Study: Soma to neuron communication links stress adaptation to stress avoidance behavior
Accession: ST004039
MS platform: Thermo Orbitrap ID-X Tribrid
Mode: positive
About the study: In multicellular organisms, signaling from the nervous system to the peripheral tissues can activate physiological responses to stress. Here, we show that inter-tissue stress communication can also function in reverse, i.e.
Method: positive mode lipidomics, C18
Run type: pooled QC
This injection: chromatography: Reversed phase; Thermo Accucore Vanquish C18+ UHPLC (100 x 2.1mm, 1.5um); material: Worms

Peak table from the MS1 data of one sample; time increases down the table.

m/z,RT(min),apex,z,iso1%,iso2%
899.5086,8.66,2.4e5,1,62,-
728.5223,8.66,2.0e5,1,40,-
812.5917,8.66,2.0e5,1,49,-
374.2536,8.66,1.8e5,-,-,-
436.3420,8.68,4.2e5,-,-,-
721.5851,8.68,1.8e5,1,55,-
788.5912,8.71,2.5e5,1,38,-
712.4910,8.73,9.8e5,1,48,11
838.6068,8.73,7.7e5,1,46,18
827.5546,8.73,4.8e5,-,-,-
864.6216,8.78,9.4e5,1,51,14
829.5546,8.78,8.9e5,-,-,-
817.5588,8.81,1.9e5,-,-,-
831.5130,8.81,1.8e5,-,-,-
792.4906,8.83,2.9e5,-,-,-
893.6716,8.83,2.1e5,1,78,-
1206.3250,8.83,1.8e5,2,130,-
804.0457,8.86,3.3e5,-,-,-
1199.3169,8.86,2.4e5,2,124,-
909.6696,8.86,1.4e5,1,44,-
879.6588,8.88,2.6e5,1,69,-
1481.1060,8.88,2.4e5,1,81,-
830.5094,8.88,2.3e5,-,-,-
1484.0673,8.91,1.6e5,1,65,-
852.5515,8.93,5.0e5,-,-,-
888.6222,8.93,2.9e5,1,52,-
762.5641,8.93,2.9e5,1,39,-
764.5193,8.93,1.7e5,-,-,-
1498.0840,8.93,1.6e5,-,-,-
752.5199,8.96,9.9e5,1,41,-
724.4910,8.96,5.9e5,1,44,14
788.5911,8.96,4.4e5,1,59,-
840.5506,8.96,3.4e5,1,58,-
728.5222,8.96,2.8e5,1,54,-
1460.0681,8.96,2.0e5,1,100,-
876.6223,8.96,1.8e5,1,69,-
413.2661,8.99,2.5e5,1,30,-
360.2381,8.99,2.3e5,-,-,-
388.2693,8.99,2.2e5,-,-,-
478.3009,8.99,1.6e5,-,-,-
